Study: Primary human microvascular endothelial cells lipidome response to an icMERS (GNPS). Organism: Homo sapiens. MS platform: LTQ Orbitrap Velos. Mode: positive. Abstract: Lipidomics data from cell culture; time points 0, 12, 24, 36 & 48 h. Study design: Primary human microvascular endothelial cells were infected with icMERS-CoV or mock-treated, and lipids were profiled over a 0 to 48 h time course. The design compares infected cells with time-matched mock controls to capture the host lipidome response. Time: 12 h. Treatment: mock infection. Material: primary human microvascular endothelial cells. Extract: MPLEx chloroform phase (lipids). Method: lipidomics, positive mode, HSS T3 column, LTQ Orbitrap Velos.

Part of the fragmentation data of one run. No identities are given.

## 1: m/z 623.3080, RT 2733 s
|ProductMz|Intensity|
|---|---|
|267.2902|508|
|313.3781|20|
|322.0820|324|
|337.3722|23|
|341.3369|21|
|357.0953|25|
|371.0935|34|
|491.3705|28|
|493.0765|34|
|511.3630|67|
|535.1321|29|
|562.9571|34|
|563.6667|68|
|565.5952|58|
|567.3698|739|
|577.5515|25|
|587.4952|58|
|588.7625|55|
|604.0850|40|
|604.9947|197|
|605.7871|338|
|606.4023|999|
|614.8530|46|
|615.5941|21|

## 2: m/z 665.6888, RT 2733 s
|ProductMz|Intensity|
|---|---|
|102.9507|31|
|128.8809|31|
|136.8780|28|
|146.9812|144|
|166.9628|31|
|184.0736|71|
|206.1566|32|
|207.1383|37|
|227.2003|208|
|230.9309|33|
|326.3380|53|
|331.2633|29|
|340.3560|293|
|444.3105|29|
|449.3095|29|
|480.2301|33|
|495.2691|49|
|495.3571|30|
|497.2378|71|
|527.6712|36|
|535.2960|96|
|540.4777|66|
|541.4764|999|
|553.2999|103|
|591.3542|200|
|607.3858|60|
|609.4160|55|
|647.4208|296|

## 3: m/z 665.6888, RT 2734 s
|ProductMz|Intensity|
|---|---|
|227.1940|44|
|326.3417|268|
|340.3816|999|
|540.7482|21|
|541.5051|173|
|542.5339|35|
|553.3206|29|
|591.4996|92|
|607.4361|23|
|608.6493|38|
|609.4307|325|
|630.6741|45|
|647.4387|815|
|648.4784|36|

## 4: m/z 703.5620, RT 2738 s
|ProductMz|Intensity|
|---|---|
|184.0408|999|
|185.0502|271|
|186.0342|95|
|685.6326|154|

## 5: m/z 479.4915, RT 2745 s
|ProductMz|Intensity|
|---|---|
|140.1174|854|
|141.0925|36|
|151.0925|28|
|197.1547|23|
|340.4235|25|
|366.8889|35|
|391.3300|22|
|405.4314|121|
|417.3856|25|
|419.4685|39|
|421.4862|38|
|423.2816|117|
|424.2678|29|
|433.4141|999|
|434.3238|133|
|443.4832|43|
|460.7659|52|
|461.4443|587|
|462.3793|504|

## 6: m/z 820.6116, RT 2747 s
|ProductMz|Intensity|
|---|---|
|199.1351|20|
|227.1840|710|
|255.2385|999|
|283.2908|36|
|487.3953|24|
|515.4924|25|
|547.7173|21|
|802.1451|27|
|803.5692|483|

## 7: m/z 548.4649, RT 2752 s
|ProductMz|Intensity|
|---|---|
|181.0524|30|
|210.2148|91|
|211.2134|83|
|223.0235|32|
|227.2136|34|
|251.2432|38|
|264.2854|47|
|265.3332|61|
|418.9287|32|
|446.4594|61|
|457.4788|65|
|461.2265|29|
|475.4157|36|
|488.5500|55|
|489.5536|65|
|490.5412|116|
|491.4655|36|
|492.4734|34|
|493.2969|587|
|502.5492|82|
|503.4619|29|
|504.4168|34|
|513.4727|32|
|518.5168|50|
|520.4708|37|
|530.5023|999|
|531.4501|483|
|540.2207|47|

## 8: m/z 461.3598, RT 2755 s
|ProductMz|Intensity|
|---|---|
|85.1135|219|
|97.0845|27|
|99.1348|263|
|120.9686|162|
|123.0848|32|
|141.0840|458|
|149.1422|185|
|151.0074|38|
|167.1177|256|
|191.0504|256|
|209.0763|309|
|219.1003|39|
|289.1182|439|
|303.1025|289|
|307.1925|999|
|321.2297|748|
|349.3024|30|
|363.3961|27|
|391.4297|41|
|401.3085|28|
|403.3531|78|
|405.2786|125|
|415.4592|31|
|425.4722|45|
|429.4295|27|
|433.4370|36|
|443.3958|556|
|444.4268|90|

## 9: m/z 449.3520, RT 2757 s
|ProductMz|Intensity|
|---|---|
|85.1207|335|
|99.0940|248|
|111.1517|22|
|123.1137|69|
|137.1385|34|
|141.0844|866|
|142.1124|635|
|143.1305|185|
|148.9969|80|
|150.0775|39|
|151.1373|70|
|163.2129|20|
|179.2334|27|
|289.2478|349|
|290.1937|959|
|291.1389|999|
|307.2795|80|
|308.1827|207|
|309.1709|287|
|375.3851|21|
|391.4561|120|
|393.4317|28|
|413.4382|46|
|430.4330|24|
|431.4341|469|
|432.5088|34|

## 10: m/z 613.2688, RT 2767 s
|ProductMz|Intensity|
|---|---|
|239.2083|352|
|264.3074|30|
|327.2764|27|
|340.0894|166|
|557.4050|61|
|578.4802|21|
|594.7766|98|
|596.1639|999|

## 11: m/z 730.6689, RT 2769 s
|ProductMz|Intensity|
|---|---|
|184.0654|357|
|184.9966|43|
|186.0523|23|
|284.3105|999|
|671.5981|26|
|672.7203|23|
|712.6035|76|
|713.5598|63|

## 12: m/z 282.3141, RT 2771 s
|ProductMz|Intensity|
|---|---|
|56.9369|22|
|95.1243|43|
|128.0385|32|
|142.1722|95|
|151.1040|46|
|152.1016|23|
|156.1947|40|
|165.1513|27|
|170.1056|40|
|177.1727|54|
|180.1845|23|
|184.1393|23|
|195.2057|32|
|198.2234|32|
|207.1879|108|
|208.1814|124|
|222.1162|49|
|224.2195|48|
|225.1501|43|
|226.2176|94|
|227.1835|22|
|236.2788|39|
|239.1048|24|
|240.2222|58|
|247.2508|693|
|264.3248|208|
|265.2916|999|
|265.9764|33|

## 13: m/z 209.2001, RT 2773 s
|ProductMz|Intensity|
|---|---|
|139.1295|84|
|149.0251|999|
|151.1434|24|
|163.1290|24|
|167.0416|589|
|181.1743|46|
|190.2288|74|
|191.1107|970|

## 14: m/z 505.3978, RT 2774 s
|ProductMz|Intensity|
|---|---|
|141.1579|27|
|165.1198|35|
|179.1762|26|
|191.2251|53|
|193.1874|29|
|195.2165|46|
|209.1673|65|
|221.0835|40|
|235.2904|36|
|279.2611|35|
|317.3872|28|
|351.3000|23|
|375.3588|41|
|377.3944|56|
|378.9958|36|
|391.2734|41|
|407.3880|40|
|431.2571|68|
|433.4963|32|
|442.0121|39|
|445.3343|97|
|446.6912|27|
|459.5259|76|
|468.7709|27|
|470.2338|37|
|487.4679|999|
|488.4555|117|
|496.7948|87|

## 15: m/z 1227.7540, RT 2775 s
|ProductMz|Intensity|
|---|---|
|251.2687|441|
|305.2595|257|
|309.3320|719|
|444.3637|178|
|523.4964|217|
|536.3784|348|
|694.7827|195|
|699.8503|516|
|707.5378|203|
|770.6577|182|
|844.7853|999|
|853.6530|282|
|901.6255|241|
|905.5249|488|
|968.2618|537|
|1023.1921|199|
|1024.7424|517|
|1065.7195|213|
|1107.4717|207|
|1126.1133|241|
|1137.7148|167|
|1141.8282|161|
|1147.8958|250|
|1168.0424|187|
|1179.9988|155|
|1192.7888|426|
|1204.3978|448|
|1210.0642|844|

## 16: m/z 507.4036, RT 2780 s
|ProductMz|Intensity|
|---|---|
|123.1641|21|
|193.2364|21|
|221.2483|20|
|225.2134|25|
|323.2921|22|
|377.4506|40|
|447.7021|50|
|448.4283|39|
|449.4792|29|
|451.3582|110|
|461.4823|125|
|462.4846|83|
|471.5735|89|
|488.6832|63|
|489.5133|999|
|490.5363|91|

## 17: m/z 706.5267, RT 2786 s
|ProductMz|Intensity|
|---|---|
|184.0492|999|
|185.0489|254|
|186.0375|122|
|688.5795|37|
|689.6268|26|

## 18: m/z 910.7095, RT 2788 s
|ProductMz|Intensity|
|---|---|
|133.0856|36|
|227.1996|60|
|255.2318|101|
|256.2347|25|
|265.0068|32|
|283.0183|999|
|283.2632|117|
|284.0217|185|
|311.2931|76|
|312.3020|20|
|341.3048|59|
|627.5327|25|
|628.5371|93|
|650.5186|161|
|656.9779|20|

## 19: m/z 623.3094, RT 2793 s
|ProductMz|Intensity|
|---|---|
|249.2180|39|
|267.2336|464|
|321.9697|346|
|371.0301|61|
|511.2557|98|
|563.5698|35|
|565.5759|43|
|567.2612|980|
|567.9672|30|
|587.5121|25|
|588.4684|57|
|604.6720|124|
|605.6498|419|
|606.3940|999|
|615.2023|45|

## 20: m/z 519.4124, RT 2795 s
|ProductMz|Intensity|
|---|---|
|109.1119|28|
|123.1503|32|
|137.0923|23|
|151.1682|74|
|193.2399|48|
|225.2607|22|
|251.2278|24|
|265.3059|42|
|293.3119|25|
|305.3495|22|
|321.3218|22|
|363.3365|35|
|395.4699|23|
|407.3030|33|
|461.5075|26|
|463.2232|230|
|463.9334|26|
|473.5110|30|
|474.4831|21|
|475.5583|23|
|477.3576|36|
|483.5044|64|
|501.4678|999|
|502.3337|51|

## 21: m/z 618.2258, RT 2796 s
|ProductMz|Intensity|
|---|---|
|223.0860|62|
|261.3185|60|
|280.2947|85|
|299.3060|59|
|308.2881|94|
|443.3060|55|
|447.3512|55|
|473.6823|51|
|501.4633|51|
|506.5340|90|
|555.4393|86|
|558.4664|106|
|559.5279|122|
|560.6791|127|
|561.6692|101|
|562.4073|163|
|571.5948|51|
|572.8320|84|
|573.7051|76|
|575.5874|80|
|582.6327|116|
|583.5062|69|
|591.2574|59|
|599.5728|701|
|600.5754|999|
|601.4736|378|
|609.2217|67|
|610.0327|73|

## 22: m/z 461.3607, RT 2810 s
|ProductMz|Intensity|
|---|---|
|83.1113|160|
|99.1266|467|
|120.9950|41|
|141.1451|810|
|149.0345|153|
|155.1110|470|
|167.1480|84|
|191.1333|61|
|209.1010|45|
|219.1273|30|
|289.1503|639|
|303.1115|490|
|307.2311|999|
|320.0759|27|
|321.1902|833|
|405.4333|38|
|442.7717|32|
|443.4726|123|
|444.4071|22|

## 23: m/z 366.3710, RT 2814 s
|ProductMz|Intensity|
|---|---|
|95.0851|62|
|97.1007|107|
|100.0752|38|
|109.1008|63|
|111.1165|79|
|114.0910|64|
|121.1009|41|
|123.1165|50|
|125.0958|28|
|128.1068|55|
|135.1166|66|
|139.1113|32|
|142.1224|41|
|149.1322|67|
|156.1378|37|
|163.1479|46|
|170.1537|35|
|177.1635|32|
|184.1691|32|
|198.1852|29|
|226.2159|33|
|240.2322|35|
|254.2470|26|
|268.2631|26|
|282.2789|27|
|331.3352|199|
|349.3459|200|
|366.3748|999|

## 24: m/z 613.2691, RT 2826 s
|ProductMz|Intensity|
|---|---|
|239.2428|338|
|340.0699|153|
|594.8240|61|
|596.2174|999|

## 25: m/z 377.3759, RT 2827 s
|ProductMz|Intensity|
|---|---|
|95.0850|125|
|97.0644|72|
|97.1007|113|
|107.0852|54|
|109.1008|217|
|111.0800|27|
|111.1165|105|
|121.1009|108|
|123.1165|251|
|125.0958|110|
|125.1322|44|
|135.1164|56|
|137.1322|108|
|139.1111|44|
|149.1321|136|
|151.1479|53|
|153.1270|23|
|163.1477|65|
|165.1633|35|
|167.1426|181|
|177.1634|57|
|181.1579|26|
|191.1791|143|
|205.1955|28|
|293.1865|23|
|333.3508|29|
|359.3663|79|
|377.3790|999|

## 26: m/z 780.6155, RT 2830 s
|ProductMz|Intensity|
|---|---|
|124.9994|26|
|184.0730|387|
|185.0765|20|
|199.1690|31|
|227.2001|974|
|255.2313|999|
|283.2624|32|

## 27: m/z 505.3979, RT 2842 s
|ProductMz|Intensity|
|---|---|
|139.1624|53|
|155.1345|30|
|207.2135|44|
|221.0872|28|
|233.0628|30|
|255.2464|56|
|319.3962|27|
|322.9527|40|
|331.2722|71|
|341.2931|31|
|391.4756|30|
|403.1727|73|
|409.3889|33|
|445.4529|198|
|447.5204|111|
|449.4832|56|
|450.9637|36|
|455.4100|27|
|459.1437|33|
|460.0116|90|
|463.2729|109|
|463.9583|37|
|469.5253|202|
|470.2288|56|
|486.5084|53|
|487.5092|999|
|488.4917|173|
|497.0515|40|

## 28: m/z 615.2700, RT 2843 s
|ProductMz|Intensity|
|---|---|
|239.2228|194|
|240.2303|50|
|241.1914|105|
|257.2194|21|
|265.8907|20|
|339.8654|64|
|341.1483|50|
|341.9707|116|
|502.4595|35|
|503.5417|26|
|557.6707|51|
|580.4292|25|
|595.8417|51|
|597.5779|508|
|598.2590|999|
|603.9478|43|
|607.0551|57|

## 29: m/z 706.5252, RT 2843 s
|ProductMz|Intensity|
|---|---|
|124.9995|37|
|184.0731|999|
|185.0766|250|
|186.0773|111|

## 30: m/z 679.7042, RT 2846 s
|ProductMz|Intensity|
|---|---|
|140.1431|26|
|184.0730|985|
|185.0765|195|
|186.0773|33|
|340.3563|999|
|423.3209|45|

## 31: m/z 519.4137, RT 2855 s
|ProductMz|Intensity|
|---|---|
|111.1292|22|
|123.1233|29|
|137.0374|29|
|149.1395|23|
|151.1666|48|
|165.1158|20|
|251.1910|26|
|263.3220|29|
|363.3741|24|
|391.3588|35|
|419.3287|32|
|459.5015|36|
|461.5657|29|
|462.7640|38|
|463.4067|279|
|473.5634|37|
|475.3456|27|
|483.5742|94|
|487.4010|23|
|501.4975|999|
|502.4967|45|

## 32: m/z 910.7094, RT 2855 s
|ProductMz|Intensity|
|---|---|
|121.1553|22|
|133.0858|130|
|184.0733|65|
|203.0518|27|
|227.2005|113|
|253.1926|23|
|255.2313|290|
|280.9043|25|
|283.0183|999|
|283.2626|466|
|284.0216|194|
|284.2661|29|
|311.2933|261|
|342.3108|40|
|480.3592|22|
|628.5347|121|
|630.6624|24|
|650.5191|148|

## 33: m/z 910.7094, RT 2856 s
|ProductMz|Intensity|
|---|---|
|227.1511|35|
|255.2242|216|
|256.2119|32|
|283.0911|673|
|284.1175|87|
|284.9574|36|
|311.3408|236|
|342.3779|22|
|369.3354|25|
|605.6400|21|
|627.5262|41|
|628.6257|60|
|629.6672|70|
|648.4160|52|
|649.5881|248|
|650.5676|999|
|651.5914|684|
|652.3437|23|
|669.9282|23|
|694.2402|24|
|805.4369|21|
|858.5473|67|
|875.6562|59|
|880.5161|274|
|881.3497|30|
|892.8132|38|
|893.9097|166|
|902.7126|28|

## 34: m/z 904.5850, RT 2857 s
|ProductMz|Intensity|
|---|---|
|227.2336|453|
|287.0094|271|
|354.2237|204|
|399.3685|155|
|495.2076|231|
|509.3156|159|
|551.4057|814|
|552.3524|112|
|565.4279|294|
|605.3262|182|
|644.5615|238|
|647.7078|366|
|677.4402|114|
|707.9638|307|
|718.8015|112|
|719.6412|370|
|746.6055|130|
|757.9020|125|
|792.5161|119|
|817.6631|138|
|834.3748|155|
|844.8701|189|
|869.9592|492|
|874.0629|129|
|885.2316|120|
|886.8853|511|
|887.6752|999|
|889.6569|179|

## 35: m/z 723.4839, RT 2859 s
|ProductMz|Intensity|
|---|---|
|95.0850|65|
|109.9872|42|
|123.1167|38|
|124.9990|61|
|146.9816|340|
|184.0729|965|
|185.0767|213|
|186.0771|109|
|186.8619|43|
|259.2312|39|
|305.2230|38|
|309.0598|38|
|309.2784|139|
|331.3260|43|
|355.9017|45|
|405.1903|36|
|540.4731|999|
|642.8032|41|
|720.3865|39|

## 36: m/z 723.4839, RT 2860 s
|ProductMz|Intensity|
|---|---|
|184.1361|71|
|538.5447|33|
|540.4969|38|
|625.6477|21|
|664.4336|999|
|665.4161|36|
|705.6420|92|
|706.5839|108|

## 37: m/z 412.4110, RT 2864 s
|ProductMz|Intensity|
|---|---|
|109.0452|28|
|111.0191|23|
|113.1123|23|
|123.0708|126|
|146.0819|91|
|167.2045|129|
|191.1578|31|
|268.3105|41|
|286.3520|22|
|301.1451|58|
|342.3727|37|
|356.2644|40|
|366.3918|57|
|367.3441|25|
|377.3107|999|
|380.3841|39|
|394.4209|997|
|395.3772|621|

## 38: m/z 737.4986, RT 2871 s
|ProductMz|Intensity|
|---|---|
|184.0729|384|
|185.0767|26|
|199.1688|69|
|227.1999|999|
|228.2034|481|
|255.2312|902|
|256.2345|582|
|283.2622|59|
|284.2653|35|
|309.2774|27|

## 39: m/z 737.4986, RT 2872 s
|ProductMz|Intensity|
|---|---|
|183.9912|71|
|199.1100|35|
|227.1844|855|
|228.1930|182|
|255.2329|999|
|256.2088|216|
|283.2133|90|
|284.2227|28|
|299.2386|21|
|309.3565|23|
|475.2984|25|
|552.5615|111|
|596.5137|124|
|639.5315|25|
|718.6760|23|
|719.6246|96|
|720.6322|47|

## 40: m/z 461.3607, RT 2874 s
|ProductMz|Intensity|
|---|---|
|83.0812|82|
|99.1084|463|
|113.0993|41|
|141.0810|848|
|149.0121|73|
|155.1494|651|
|167.0242|35|
|289.1211|999|
|303.2040|836|
|307.1760|438|
|321.1847|309|
|443.3597|35|

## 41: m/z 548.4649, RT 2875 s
|ProductMz|Intensity|
|---|---|
|193.1220|34|
|205.1262|39|
|211.2515|31|
|225.1795|76|
|227.2305|63|
|251.1631|41|
|253.2288|31|
|264.3116|56|
|300.2450|103|
|377.3532|103|
|457.5031|164|
|461.3965|34|
|473.3269|71|
|487.5623|45|
|488.5207|42|
|490.6003|65|
|493.2874|432|
|495.4418|38|
|502.5226|80|
|506.3723|30|
|507.4068|29|
|512.6105|118|
|513.4854|35|
|516.5081|35|
|520.5659|40|
|530.5148|999|
|531.4882|439|
|532.4727|33|

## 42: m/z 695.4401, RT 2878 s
|ProductMz|Intensity|
|---|---|
|123.1169|22|
|184.0729|999|
|185.0765|298|
|186.0773|277|
|187.0806|36|
|363.1716|29|
|387.2877|65|
|388.2925|84|
|418.2234|23|
|419.2273|22|
|459.2637|23|
|474.2883|37|
|479.2350|21|
|495.2628|31|
|509.2441|75|
|527.2543|518|
|535.2952|99|
|536.3002|23|
|549.3219|20|
|565.3062|32|
|583.3165|925|
|591.3590|229|
|605.3733|27|
|639.3789|657|
|647.4205|183|
|695.4412|258|

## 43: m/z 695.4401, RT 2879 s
|ProductMz|Intensity|
|---|---|
|565.3849|32|
|583.3819|84|
|621.4026|75|
|639.4335|614|
|647.5040|999|
|677.5872|101|

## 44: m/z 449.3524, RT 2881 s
|ProductMz|Intensity|
|---|---|
|85.1154|329|
|86.1152|113|
|99.1297|267|
|101.0960|21|
|109.1306|29|
|113.1513|23|
|123.1346|64|
|141.1125|833|
|142.1314|670|
|143.1372|189|
|149.0622|88|
|150.0376|44|
|151.0669|57|
|165.1220|37|
|193.2433|31|
|289.1960|434|
|290.1877|979|
|291.1562|999|
|307.2712|103|
|308.2098|211|
|309.2099|260|
|373.3826|27|
|375.4185|29|
|391.4089|140|
|393.4258|40|
|413.4797|57|
|430.3900|32|
|431.4899|619|

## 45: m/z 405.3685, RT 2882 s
|ProductMz|Intensity|
|---|---|
|151.1821|24|
|247.1559|20|
|289.1691|23|
|293.2456|999|
|294.2406|70|
|347.3188|37|
|349.3422|32|
|369.3457|24|
|387.3753|241|

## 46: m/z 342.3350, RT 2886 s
|ProductMz|Intensity|
|---|---|
|282.3148|999|

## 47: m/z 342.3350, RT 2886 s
|ProductMz|Intensity|
|---|---|
|282.3179|999|

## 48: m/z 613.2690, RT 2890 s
|ProductMz|Intensity|
|---|---|
|239.1839|445|
|339.9685|208|
|595.1652|128|
|596.2142|999|

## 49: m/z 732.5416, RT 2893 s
|ProductMz|Intensity|
|---|---|
|184.0927|999|
|185.0201|304|
|186.0263|83|
|227.1793|108|
|255.2113|114|
|714.8004|42|
|715.5576|150|

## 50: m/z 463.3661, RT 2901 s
|ProductMz|Intensity|
|---|---|
|85.1040|265|
|99.1063|200|
|100.1014|187|
|141.1378|362|
|142.1137|324|
|151.1503|67|
|155.1320|306|
|156.1507|323|
|165.1940|80|
|289.2160|178|
|290.1813|407|
|291.1259|409|
|295.1551|92|
|303.2523|138|
|304.2239|397|
|305.2205|464|
|308.2923|146|
|309.2890|186|
|322.2393|96|
|323.3337|168|
|333.1534|56|
|351.2838|269|
|407.3480|104|
|419.4025|53|
|427.4563|82|
|444.4406|83|
|445.4432|999|
|446.2868|166|

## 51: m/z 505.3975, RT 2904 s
|ProductMz|Intensity|
|---|---|
|123.0578|24|
|125.0927|23|
|179.0587|25|
|207.0667|24|
|225.1437|42|
|233.1624|27|
|247.2238|28|
|277.1235|26|
|291.2913|33|
|305.2969|23|
|377.3192|45|
|392.8364|32|
|403.2541|46|
|407.3989|25|
|431.4845|46|
|435.5075|31|
|444.7060|25|
|445.4707|35|
|447.4789|60|
|448.5085|41|
|449.3564|298|
|459.4049|41|
|461.4945|28|
|469.4240|99|
|477.5228|27|
|487.4366|999|
|488.2322|134|
|496.8854|35|
